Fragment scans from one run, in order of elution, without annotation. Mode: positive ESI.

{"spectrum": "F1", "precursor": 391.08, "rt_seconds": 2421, "mass_to_charge": [372.054, 278.988, 260.834, 260.014, 167.027, 148.957, 113.103], "i": [12, 38, 9, 4, 26, 100, 5]}

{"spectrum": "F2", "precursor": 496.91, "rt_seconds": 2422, "mass_to_charge": [488.322, 474.670, 452.734, 430.761, 428.840, 385.050, 355.993, 311.731, 289.728, 271.012, 265.101, 252.881, 246.308, 243.121, 238.112, 235.039, 221.142, 209.127, 199.012, 177.125, 165.950, 165.033], "i": [11, 43, 16, 13, 18, 18, 14, 38, 100, 14, 21, 9, 9, 34, 10, 22, 83, 25, 26, 25, 9, 46]}

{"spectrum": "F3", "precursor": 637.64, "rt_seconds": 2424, "mass_to_charge": [628.799, 620.434, 619.180, 618.058, 608.258, 607.062, 604.998, 585.085, 503.415, 502.701, 494.221, 399.732, 385.154, 377.813, 355.787, 341.129, 333.715, 309.209, 264.959, 243.076, 221.055, 198.998], "i": [17, 31, 19, 11, 12, 25, 11, 22, 37, 100, 21, 31, 21, 31, 38, 16, 17, 10, 14, 14, 25, 10]}

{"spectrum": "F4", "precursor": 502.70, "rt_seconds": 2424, "mass_to_charge": [494.939, 494.203, 485.101, 480.944, 472.550, 463.176, 458.846, 450.366, 397.339, 382.749, 353.085, 327.384, 317.767, 309.125, 287.308, 265.000, 243.006, 239.229, 221.074, 199.209, 176.874, 154.911], "i": [5, 100, 10, 34, 22, 5, 14, 27, 6, 9, 17, 5, 4, 7, 12, 41, 20, 4, 59, 21, 9, 5]}

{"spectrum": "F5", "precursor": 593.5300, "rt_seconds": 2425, "mass_to_charge": [584.886, 576.503, 575.312, 563.389, 562.736, 541.003, 531.553, 458.877, 450.810, 450.150, 421.514, 400.129, 399.411, 385.210, 377.807, 355.743, 341.155, 309.084, 264.996, 221.111, 199.122, 177.117], "i": [81, 19, 8, 7, 12, 19, 5, 100, 8, 19, 8, 10, 15, 14, 23, 26, 8, 6, 7, 15, 5, 5]}

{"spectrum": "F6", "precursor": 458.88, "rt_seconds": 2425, "mass_to_charge": [450.869, 450.135, 437.020, 414.961, 384.187, 353.977, 353.352, 309.119, 286.912, 265.240, 243.308, 221.084, 206.199, 199.194, 176.998], "i": [25, 100, 6, 4, 2, 2, 4, 9, 6, 9, 15, 11, 2, 7, 5]}

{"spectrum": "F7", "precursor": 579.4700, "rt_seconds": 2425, "mass_to_charge": [571.367, 570.689, 564.262, 562.455, 561.400, 560.458, 548.931, 527.049, 458.819, 450.889, 450.127, 407.804, 363.960, 357.111, 342.289, 341.667, 313.112, 309.062, 264.993, 221.114, 199.174, 177.142], "i": [8, 86, 7, 25, 22, 5, 18, 20, 100, 5, 21, 9, 23, 10, 8, 22, 12, 7, 10, 13, 7, 6]}

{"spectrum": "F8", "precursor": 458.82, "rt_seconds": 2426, "mass_to_charge": [450.743, 450.118, 441.515, 440.795, 436.773, 428.222, 414.900, 397.054, 352.991, 331.001, 309.193, 264.856, 243.013, 230.181, 221.007, 199.128, 195.068, 177.178, 132.966], "i": [45, 100, 2, 5, 10, 11, 14, 4, 7, 2, 11, 6, 11, 8, 25, 5, 2, 16, 6]}

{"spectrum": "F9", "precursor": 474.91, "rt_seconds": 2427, "mass_to_charge": [466.122, 452.695, 430.695, 428.969, 397.239, 384.662, 353.247, 311.668, 309.153, 290.208, 273.732, 267.723, 265.011, 253.225, 243.172, 221.039, 209.055, 199.056, 191.041, 176.910, 165.068, 132.983], "i": [24, 31, 47, 30, 16, 13, 13, 41, 14, 11, 27, 100, 27, 15, 40, 55, 32, 35, 20, 27, 52, 17]}

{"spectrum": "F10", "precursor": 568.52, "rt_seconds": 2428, "mass_to_charge": [559.848, 551.367, 550.498, 547.336, 537.965, 515.895, 497.347, 496.722, 453.015, 375.209, 352.786, 335.211, 330.864, 317.380, 309.156, 295.719, 291.178, 243.090, 221.070, 177.070], "i": [100, 8, 3, 3, 6, 6, 53, 80, 4, 4, 10, 3, 10, 7, 3, 7, 10, 2, 7, 3]}

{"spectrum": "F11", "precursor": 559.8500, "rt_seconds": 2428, "mass_to_charge": [537.817, 515.935, 497.508, 496.691, 458.458, 452.651, 397.103, 353.312, 352.665, 335.037, 330.891, 311.379, 308.744, 291.276, 279.157, 278.177, 265.179, 243.070, 235.218, 221.097, 199.128, 164.891], "i": [3, 4, 12, 100, 4, 3, 3, 5, 14, 5, 10, 4, 6, 10, 2, 3, 3, 3, 3, 5, 7, 3]}

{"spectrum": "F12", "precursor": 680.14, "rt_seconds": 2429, "mass_to_charge": [663.536, 662.726, 661.357, 643.437, 638.115, 636.197, 635.283, 627.191, 626.529, 623.193, 620.103, 619.266, 618.630, 616.039, 608.565, 605.121, 587.430, 561.298, 542.785, 451.112, 397.052, 353.251], "i": [51, 90, 100, 12, 13, 18, 33, 13, 11, 57, 16, 28, 11, 12, 10, 11, 11, 9, 13, 9, 12, 10]}

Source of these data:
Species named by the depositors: Uncultured marine microbial community
Mass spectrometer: LTQ
Setting: water column depth 140 m
Method: positive ionization, LTQ
Extract: intact polar lipids
Material: marine particulate organic matter
Title: Intact Polar Lipids from Marine Particulate Org Surface
MassIVE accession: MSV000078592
